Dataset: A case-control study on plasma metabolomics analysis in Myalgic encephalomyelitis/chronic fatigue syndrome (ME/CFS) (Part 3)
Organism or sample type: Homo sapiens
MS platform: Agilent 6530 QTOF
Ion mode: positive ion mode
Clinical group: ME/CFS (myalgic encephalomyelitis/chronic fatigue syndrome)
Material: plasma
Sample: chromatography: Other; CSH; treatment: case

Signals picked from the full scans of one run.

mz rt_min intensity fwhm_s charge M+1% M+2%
323.196 3.93 3.3e3 19 - - -
139.122 3.94 8.5e3 123 - - -
242.228 3.94 2.8e3 12 - - -
218.125 3.94 2.7e3 3 - - -
144.982 3.94 2.6e3 37 - - -
545.932 3.94 2.5e3 4 - - -
178.121 3.95 3.5e3 17 - - -
750.559 3.95 2.8e3 24 - - -
524.880 3.95 2.7e3 23 - - -
382.372 3.95 2.6e3 5 - - -
162.117 3.97 2.4e3 16 - - -
250.987 3.98 5.3e3 43 - - -
214.091 3.98 2.9e3 5 - - -
269.244 3.98 2.8e3 2 - - -
433.329 4.00 4.2e3 10 - - -
592.945 4.01 2.8e3 13 - - -
453.476 4.03 7.8e3 4 1 33 -
283.261 4.03 3.8e3 15 - - -
242.224 4.03 3.4e3 5 - - -
205.190 4.04 4.4e3 9 - - -
214.089 4.05 2.2e3 5 - - -
267.255 4.08 6.1e3 29 - - -
381.288 4.08 2.7e3 4 - - -
239.150 4.08 2.5e3 3 - - -
534.447 4.09 3.0e3 9 - - -
256.821 4.09 2.7e3 2 - - -
242.227 4.09 2.6e3 2 - - -
230.139 4.10 5.1e3 60 - - -
480.394 4.10 2.3e3 7 - - -
521.891 4.11 2.8e3 8 - - -
255.234 4.12 5.5e3 28 - - -
399.345 4.12 5.1e3 12 - - -
520.884 4.12 4.9e3 17 - - -
560.949 4.12 3.1e3 14 - - -
242.122 4.13 5.0e3 13 - - -
440.216 4.13 4.3e3 33 - - -
242.225 4.13 3.3e3 9 - - -
500.465 4.13 2.9e3 7 - - -
512.468 4.13 2.7e3 5 - - -
780.228 4.13 2.4e3 2 - - -
486.448 4.13 2.8e3 6 - - -
778.546 4.13 2.4e3 6 - - -
571.447 4.14 7.1e3 3 - - -
197.179 4.14 5.5e3 7 - - -
275.274 4.14 3.9e3 3 - - -
447.349 4.14 3.3e3 6 - - -
255.236 4.15 5.2e3 4 - - -
199.174 4.15 2.9e3 9 - - -
520.440 4.15 2.7e3 5 - - -
800.408 4.17 6.0e3 4 1 61 75
739.511 4.17 4.5e3 4 - - -
276.197 4.17 2.3e3 11 - - -
228.208 4.18 8.6e3 66 - - -
739.518 4.18 5.3e3 6 1 52 -
697.526 4.18 4.8e3 5 1 44 -
200.075 4.18 3.9e3 24 - - -
450.351 4.18 2.3e3 6 - - -
559.949 4.18 4.7e3 32 - - -
178.120 4.19 4.0e3 9 - - -
323.195 4.19 3.1e3 13 - - -
254.242 4.19 2.3e3 9 - - -
178.117 4.20 3.2e3 4 - - -
219.206 4.20 2.9e3 30 - - -
522.463 4.21 8.1e3 4 - - -
303.307 4.21 5.1e3 94 - - -
536.481 4.21 3.7e3 3 - - -
151.096 4.21 3.4e3 29 - - -
214.092 4.21 2.3e3 8 - - -
560.953 4.23 3.6e3 5 - - -
614.409 4.23 3.3e3 14 - - -
283.259 4.23 3.2e3 5 - - -
536.913 4.23 3.0e3 7 - - -
805.555 4.23 5.9e3 3 - - -
275.276 4.23 4.3e3 34 - - -
267.251 4.23 3.5e3 5 - - -
302.147 4.23 2.9e3 17 - - -
539.364 4.24 2.6e3 3 - - -
518.467 4.25 3.0e3 3 - - -
176.138 4.25 2.8e3 3 - - -
151.099 4.25 2.6e3 6 - - -
723.539 4.26 7.3e3 5 1 49 -
205.188 4.26 4.2e3 19 - - -
228.107 4.26 3.7e3 13 - - -
765.551 4.26 3.0e3 3 - - -
352.248 4.26 2.9e3 14 - - -
544.923 4.26 2.9e3 16 - - -
807.522 4.26 2.3e3 4 - - -
535.458 4.26 2.3e3 15 - - -
165.113 4.27 4.3e3 41 - - -
869.643 4.27 3.2e3 5 1 75 -
560.948 4.27 2.6e3 5 - - -
381.282 4.27 2.3e3 3 - - -
531.478 4.28 1.0e4 5 - - -
495.344 4.28 9.3e3 5 1 36 -
678.508 4.28 4.9e3 5 1 57 -
754.539 4.28 2.9e3 9 - - -
781.552 4.28 8.8e3 5 1 34 -
300.146 4.28 7.3e3 34 - - -
599.502 4.28 6.3e3 4 1 52 -
200.073 4.28 4.0e3 4 - - -
413.269 4.28 3.5e3 8 - - -
521.898 4.28 3.1e3 4 - - -
206.092 4.28 3.0e3 5 - - -
488.430 4.28 2.9e3 6 - - -
545.928 4.28 2.7e3 15 - - -
427.375 4.28 2.6e3 15 - - -
859.527 4.28 2.5e3 3 - - -
615.410 4.28 2.4e3 5 - - -
765.543 4.29 2.7e3 5 - - -
246.242 4.29 2.5e3 10 - - -
153.137 4.30 3.4e3 25 - - -
548.923 4.30 3.3e3 5 - - -
766.537 4.30 3.0e3 6 1 61 -
806.556 4.30 3.0e3 13 - - -
453.228 4.31 7.1e3 28 - - -
826.425 4.31 3.9e3 5 1 49 76
283.263 4.31 3.3e3 9 - - -
429.371 4.32 3.9e3 4 - - -
214.088 4.32 3.3e3 11 - - -
854.571 4.33 5.1e3 5 1 59 -
430.379 4.33 3.2e3 4 - - -
214.193 4.33 7.8e3 70 - - -
575.502 4.34 7.4e3 4 - - -
242.123 4.34 3.3e3 3 - - -
256.820 4.34 2.8e3 6 - - -
269.249 4.34 2.6e3 16 - - -
272.264 4.34 2.6e3 4 - - -
413.359 4.34 2.4e3 3 - - -
704.527 4.35 5.8e3 4 1 41 -
576.513 4.35 3.2e3 4 - - -
592.955 4.35 2.6e3 6 - - -
447.345 4.36 3.9e3 13 - - -
677.559 4.36 3.7e3 3 - - -
534.454 4.37 4.9e3 12 - - -
502.822 4.37 2.3e3 7 - - -
435.320 4.38 5.6e3 14 - - -
242.229 4.38 4.1e3 9 - - -
258.101 4.38 4.0e3 24 - - -
381.285 4.38 3.1e3 17 - - -
300.144 4.39 5.7e3 4 - - -
462.148 4.39 4.3e3 4 - - -
153.136 4.40 3.1e3 4 - - -
239.148 4.40 3.0e3 9 - - -
136.068 4.40 2.7e3 3 - - -
275.274 4.41 3.7e3 4 - - -
338.092 4.42 4.9e3 11 - - -
464.381 4.42 4.4e3 9 - - -
352.109 4.42 3.6e3 11 - - -
323.199 4.42 2.3e3 2 - - -
727.574 4.42 6.6e3 8 1 53 -
750.557 4.42 3.1e3 33 1 72 -
601.515 4.42 3.0e3 8 - - -
774.564 4.43 8.2e3 4 1 46 -
255.235 4.43 7.8e3 29 - - -
728.573 4.43 3.5e3 5 - - -
413.270 4.43 3.3e3 3 - - -
218.122 4.43 2.5e3 4 - - -
276.198 4.43 2.3e3 7 - - -
814.424 4.46 4.1e3 4 1 49 95
352.248 4.46 2.9e3 10 - - -
350.251 4.46 2.8e3 8 - - -
545.929 4.46 2.6e3 16 - - -
562.954 4.47 5.3e3 8 - - -
795.518 4.47 2.3e3 5 - - -
338.095 4.47 4.3e3 3 - - -
855.408 4.47 4.1e3 4 - - -
721.586 4.47 3.8e3 3 1 63 -
753.530 4.47 3.7e3 6 - - -
711.538 4.47 2.8e3 6 - - -
857.400 4.48 3.3e3 4 - - -
752.528 4.48 2.3e3 5 - - -
413.357 4.48 2.2e3 8 - - -
272.265 4.49 2.6e3 3 - - -
200.075 4.50 4.1e3 11 - - -
178.121 4.50 3.4e3 18 - - -
572.459 4.50 2.6e3 4 - - -
390.284 4.50 2.2e3 21 - - -
632.526 4.51 5.5e3 6 - - -
464.386 4.51 2.5e3 4 - - -
607.975 4.51 2.3e3 9 - - -
466.534 4.51 2.3e3 5 - - -
267.254 4.52 5.8e3 30 - - -
618.513 4.52 9.8e3 6 1 44 19
146.154 4.52 5.0e3 91 - - -
150.027 4.52 2.2e3 17 - - -
240.227 4.53 9.0e3 80 - - -
338.092 4.53 4.0e3 9 - - -
206.094 4.53 3.5e3 8 - - -
272.256 4.53 2.7e3 5 - - -
521.887 4.53 2.5e3 7 - - -
592.955 4.53 2.4e3 8 - - -
323.198 4.53 2.3e3 3 - - -
564.429 4.54 5.8e3 7 - - -
199.171 4.54 2.5e3 10 - - -
429.372 4.55 4.8e3 14 - - -
881.421 4.55 4.5e3 10 1 46 73
857.577 4.55 2.8e3 6 - - -
214.088 4.55 2.2e3 3 - - -
715.576 4.56 7.2e3 5 - - -
570.439 4.56 3.6e3 6 - - -
716.569 4.56 3.4e3 2 - - -
856.587 4.56 3.0e3 6 - - -
591.443 4.56 2.7e3 5 - - -
430.376 4.56 2.5e3 18 - - -
368.422 4.56 2.3e3 19 - - -
634.506 4.57 6.2e3 7 1 41 24
548.926 4.57 3.7e3 47 - - -
886.511 4.57 3.3e3 5 - - -
648.524 4.57 4.8e3 6 1 42 -
464.378 4.57 3.1e3 12 - - -
881.546 4.57 2.5e3 5 - - -
779.556 4.57 2.4e3 6 - - -
784.554 4.57 2.2e3 3 - - -
905.417 4.58 7.4e3 5 1 52 83
719.567 4.58 6.9e3 5 1 38 -
1282.365 4.58 5.3e3 5 1 69 74
828.551 4.58 3.5e3 5 - - -
716.577 4.58 3.2e3 3 - - -
838.600 4.58 2.6e3 4 - - -
933.431 4.58 2.4e3 5 - - -
1308.383 4.58 2.3e3 6 - - -
802.536 4.59 7.9e3 4 1 66 -
380.277 4.59 5.7e3 10 - - -
860.494 4.59 3.8e3 4 - - -
269.247 4.59 3.0e3 5 - - -
560.950 4.59 2.8e3 32 - - -
887.515 4.59 2.5e3 5 - - -
300.144 4.60 6.1e3 4 - - -
239.147 4.60 2.9e3 5 - - -
237.175 4.60 2.4e3 9 - - -
850.251 4.61 7.6e3 4 1 70 76
302.145 4.61 3.6e3 22 - - -
931.434 4.61 3.2e3 7 1 54 -
228.104 4.62 4.4e3 10 - - -
445.367 4.63 4.3e3 5 - - -
450.359 4.63 2.4e3 8 - - -
138.126 4.64 4.1e3 9 - - -
566.950 4.64 3.6e3 3 - - -
718.554 4.64 2.7e3 5 - - -
239.151 4.64 2.7e3 5 - - -
717.590 4.65 2.9e3 7 - - -
151.095 4.65 2.7e3 2 - - -
1260.364 4.65 2.7e3 10 - - -
165.113 4.66 4.2e3 21 - - -
967.393 4.66 2.6e3 4 1 47 -
283.262 4.66 2.6e3 7 - - -
920.465 4.66 2.6e3 6 - - -
778.541 4.67 4.4e3 13 1 61 -
162.120 4.67 2.7e3 14 - - -
883.570 4.67 2.6e3 4 - - -
1284.379 4.67 6.9e3 5 1 81 81
862.510 4.67 6.1e3 5 1 61 46
197.176 4.67 5.8e3 71 - - -
242.226 4.67 3.1e3 7 - - -
528.496 4.67 2.6e3 8 - - -
606.968 4.67 2.5e3 14 - - -
480.391 4.67 2.3e3 8 - - -
907.434 4.68 9.1e3 5 1 66 78
612.555 4.68 3.5e3 7 - - -
888.529 4.68 3.4e3 4 - - -
1044.527 4.68 2.6e3 4 1 58 72
651.532 4.69 3.4e3 7 1 38 -
750.550 4.69 2.4e3 6 - - -
427.372 4.70 4.1e3 5 - - -
254.825 4.71 2.6e3 3 - - -
514.500 4.72 3.8e3 9 - - -
828.442 4.72 6.7e3 3 - - -
840.620 4.73 7.5e3 6 1 72 -
275.276 4.73 4.8e3 24 - - -
540.497 4.73 4.1e3 5 - - -
1565.128 4.73 3.8e3 5 - - -
814.607 4.73 3.7e3 3 - - -
352.252 4.73 3.4e3 8 - - -
886.402 4.73 3.4e3 3 - - -
1538.107 4.73 3.4e3 4 1 91 -
435.315 4.73 3.0e3 4 - - -
544.922 4.73 2.8e3 23 - - -
214.094 4.73 2.8e3 3 - - -
541.502 4.73 2.6e3 3 - - -
767.549 4.74 5.5e3 5 - - -
1205.383 4.74 4.8e3 4 1 72 78
480.395 4.74 3.3e3 7 - - -
219.205 4.74 2.6e3 3 - - -
1459.115 4.75 6.5e3 3 1 108 48
242.122 4.75 4.3e3 12 - - -
841.472 4.75 4.0e3 4 - - -
228.107 4.75 3.7e3 7 - - -
200.074 4.75 3.5e3 9 - - -
343.785 4.75 3.3e3 3 - - -
726.054 4.75 3.3e3 3 - - -
1526.115 4.75 3.2e3 4 1 93 50
283.257 4.75 3.0e3 6 - - -
1017.835 4.75 2.9e3 4 1 100 -
206.094 4.75 2.9e3 5 - - -
899.435 4.75 2.3e3 3 - - -
816.586 4.75 2.3e3 4 1 76 -
1447.117 4.76 8.9e3 4 1 85 50
1428.120 4.76 3.8e3 4 1 111 61
200.079 4.76 3.1e3 6 - - -
802.602 4.76 2.9e3 4 - - -
901.429 4.76 2.8e3 3 - - -
936.491 4.76 2.4e3 3 - - -
707.586 4.77 5.4e3 4 - - -
205.188 4.77 4.5e3 11 - - -
1470.105 4.77 4.4e3 4 1 87 43
614.411 4.77 4.3e3 36 - - -
1488.115 4.77 3.1e3 2 1 79 -
606.973 4.77 3.1e3 8 - - -
843.476 4.77 3.0e3 5 - - -
343.285 4.77 8.5e3 4 - - -
754.535 4.77 2.5e3 6 - - -
607.973 4.77 2.4e3 14 - - -
1562.110 4.78 6.6e3 5 1 110 65
381.283 4.78 2.9e3 4 - - -
884.604 4.78 2.7e3 3 - - -
1573.106 4.79 7.9e3 3 1 87 42
1531.112 4.79 7.5e3 2 1 99 -
1128.836 4.79 3.3e3 2 - - -
741.541 4.79 2.8e3 2 - - -
1586.098 4.79 2.4e3 4 - - -
822.606 4.79 2.4e3 4 - - -
520.885 4.80 9.1e3 8 1 34 -
923.657 4.80 4.5e3 5 - - -
1592.125 4.80 4.1e3 2 - - -
1180.331 4.80 3.7e3 3 2 89 -
153.135 4.80 3.4e3 9 - - -
1329.440 4.80 2.9e3 3 - - -
1676.091 4.81 1.0e4 3 1 95 66
750.559 4.81 4.0e3 17 - - -
777.050 4.81 2.6e3 6 1 73 -
138.125 4.82 4.0e3 10 - - -
1231.822 4.82 3.3e3 3 - - -
786.555 4.82 3.2e3 5 - - -
924.013 4.82 3.0e3 25 - - -
822.593 4.82 2.9e3 6 - - -
748.037 4.82 2.8e3 24 - - -
884.597 4.82 2.6e3 5 - - -
214.088 4.82 2.3e3 4 - - -
1570.116 4.82 7.4e3 4 1 106 73
1576.123 4.82 5.8e3 5 1 122 63
844.527 4.82 5.6e3 5 - - -
178.122 4.82 5.4e3 25 - - -
508.864 4.82 5.0e3 10 - - -
350.261 4.82 4.9e3 6 - - -
590.871 4.82 3.3e3 3 - - -
518.885 4.82 3.1e3 20 - - -
718.559 4.82 2.4e3 8 - - -
944.467 4.83 4.1e3 5 1 79 82
1309.377 4.83 2.9e3 8 1 101 -
796.575 4.84 4.6e3 8 - - -
1120.830 4.84 4.3e3 5 1 74 -
1600.122 4.84 3.1e3 5 1 112 -
136.064 4.84 3.1e3 5 - - -
159.028 4.84 2.5e3 9 - - -
748.047 4.84 2.3e3 4 - - -
1535.147 4.85 9.9e3 4 1 102 51
1514.103 4.85 7.4e3 3 1 53 -
716.563 4.85 7.2e3 6 1 47 -
932.439 4.85 6.5e3 4 - - -
698.554 4.85 3.7e3 3 - - -
162.118 4.85 3.1e3 5 - - -
1582.129 4.85 2.6e3 3 - - -
1013.444 4.85 2.4e3 3 - - -
138.906 4.85 2.4e3 6 - - -
933.435 4.86 9.1e3 5 1 44 33
912.525 4.86 6.9e3 4 - - -
1308.379 4.86 4.0e3 7 - - -
991.394 4.86 4.0e3 4 - - -
870.534 4.86 2.6e3 4 1 62 -
661.527 4.86 6.1e3 4 1 54 -
404.385 4.86 4.2e3 4 - - -
820.580 4.86 4.0e3 5 1 50 -
738.544 4.86 3.3e3 4 - - -
816.588 4.86 3.1e3 2 - - -
740.555 4.87 8.9e3 6 - - -
453.226 4.87 4.3e3 8 - - -
386.378 4.87 4.2e3 4 - - -
387.365 4.87 3.9e3 4 - - -
742.571 4.87 3.6e3 3 - - -
151.097 4.87 2.9e3 7 - - -
383.327 4.87 2.8e3 2 - - -
606.978 4.87 2.4e3 3 - - -
653.550 4.88 9.1e3 4 1 41 -
854.560 4.88 7.0e3 7 - - -
464.383 4.88 5.3e3 11 - - -
836.571 4.88 3.9e3 5 1 49 -
914.415 4.88 3.1e3 3 - - -
136.069 4.88 2.6e3 3 - - -
1210.809 4.89 1.0e4 3 1 82 44
858.599 4.89 7.4e3 5 1 79 -
885.546 4.89 6.8e3 4 - - -
197.176 4.89 5.3e3 13 - - -
856.460 4.89 4.5e3 4 - - -
551.928 4.89 4.2e3 36 - - -
855.461 4.89 3.5e3 3 - - -
338.092 4.89 3.0e3 8 - - -
902.574 4.89 2.8e3 4 - - -
592.945 4.89 2.7e3 19 - - -
338.341 4.89 2.6e3 6 - - -
502.322 4.89 2.4e3 3 - - -
